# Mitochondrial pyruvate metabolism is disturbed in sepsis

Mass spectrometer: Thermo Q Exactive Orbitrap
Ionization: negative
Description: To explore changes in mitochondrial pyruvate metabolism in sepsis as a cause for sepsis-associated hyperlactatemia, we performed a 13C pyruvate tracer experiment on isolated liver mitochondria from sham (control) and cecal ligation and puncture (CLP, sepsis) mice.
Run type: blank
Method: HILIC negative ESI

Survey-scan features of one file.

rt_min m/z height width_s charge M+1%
13.09 127.040 4.7e6 89 - -
13.09 125.061 1.7e6 67 - -
13.15 158.893 4.9e5 6 - -
13.16 182.046 4.8e5 48 - -
13.16 172.070 3.9e5 46 - -
13.18 213.078 1.8e6 79 - -
13.18 199.061 5.8e5 6 - -
13.19 128.043 3.3e5 62 - -
13.20 158.893 4.3e5 8 - -
13.21 117.019 1.0e7 26 - -
13.21 255.087 3.3e5 84 - -
13.22 154.087 2.3e6 104 - -
13.23 171.066 3.6e6 157 - -
13.23 169.051 2.3e6 118 - -
13.23 168.067 1.2e6 338 - -
13.23 199.061 6.9e5 6 - -
13.23 247.082 3.3e5 435 - -
13.25 271.202 5.2e5 86 - -
13.26 173.957 5.8e5 126 - -
13.28 147.030 2.3e6 21 - -
13.30 117.019 1.3e7 6 - -
13.33 169.017 1.6e6 331 - -
13.34 103.004 3.7e6 25 - -
13.34 225.076 3.6e5 6 - -
13.35 144.103 3.4e5 202 - -
13.36 158.893 4.1e5 3 - -
13.37 115.040 1.5e7 27 - -
13.37 232.978 7.9e5 245 - -
13.37 141.019 5.9e5 5 - -
13.38 199.061 6.4e5 9 - -
13.39 158.893 4.5e5 4 - -
13.40 126.020 1.0e6 36 - -
13.40 141.056 3.0e6 205 - -
13.41 254.960 3.3e5 101 - -
13.42 226.108 1.4e6 79 - -
13.47 258.207 4.7e5 69 - -
13.49 147.030 5.3e6 13 - -
13.49 213.078 1.6e6 9 - -
13.49 228.196 6.7e5 81 - -
13.50 154.947 1.1e6 206 - -
13.51 133.014 1.3e7 9 - -
13.51 172.958 5.6e6 279 - -
13.51 212.911 1.1e6 37 - -
13.51 199.061 6.4e5 8 - -
13.51 155.035 4.6e5 13 - -
13.51 181.009 4.5e5 111 - -
13.51 113.989 3.8e5 40 - -
13.58 147.030 8.2e6 5 - -
13.58 240.087 4.3e5 38 - -
13.60 213.078 1.6e6 2 - -
13.62 147.030 9.1e6 3 - -
13.64 213.078 1.6e6 3 - -
13.65 251.055 6.8e5 25 - -
13.65 143.071 5.4e6 88 - -
13.65 182.118 6.7e5 130 - -
13.65 199.022 3.8e5 28 - -
13.66 199.061 5.9e5 9 - -
13.66 137.061 5.3e5 411 - -
13.67 186.973 1.3e6 184 - -
13.68 144.075 3.9e5 54 - -
13.69 147.030 1.3e7 4 - -
13.69 191.092 1.6e6 39 - -
13.69 211.061 4.1e5 8 - -
13.71 274.165 1.1e6 86 - -
13.73 353.160 3.7e5 14 - -
13.74 230.139 4.4e5 90 - -
13.75 211.061 3.9e5 6 - -
13.79 213.078 1.7e6 12 - -
13.80 161.082 1.6e6 72 - -
13.80 214.108 8.8e5 218 - -
13.80 179.035 6.9e5 43 - -
13.82 166.051 6.9e5 70 - -
13.84 270.098 5.0e5 45 - -
13.85 129.019 8.7e6 14 - -
13.86 139.040 8.3e5 16 - -
13.86 211.061 4.4e5 2 - -
13.86 155.035 3.3e5 5 - -
13.93 210.040 4.3e5 25 - -
13.93 223.085 3.8e5 25 - -
13.93 199.007 3.7e5 24 - -
13.95 213.078 1.7e6 7 - -
13.95 353.160 3.3e5 6 - -
13.99 277.092 4.2e5 54 - -
13.99 155.035 3.7e5 10 - -
14.01 182.082 1.2e6 198 - -
14.02 197.043 3.5e6 31 - -
14.02 252.123 8.8e5 51 - -
14.02 312.144 4.1e5 47 - -
14.04 213.078 1.7e6 5 - -
14.04 279.045 3.3e5 25 - -
14.06 129.019 1.0e7 26 1 6
14.06 215.017 4.1e5 30 - -
14.07 232.939 3.6e5 24 - -
14.08 145.014 8.9e6 8 - -
14.08 253.068 4.3e5 15 - -
14.09 213.078 1.6e6 3 - -
14.10 139.040 6.6e5 6 - -
14.10 115.042 4.4e5 18 - -
14.12 254.103 2.8e6 46 1 13
14.12 206.118 4.4e5 73 - -
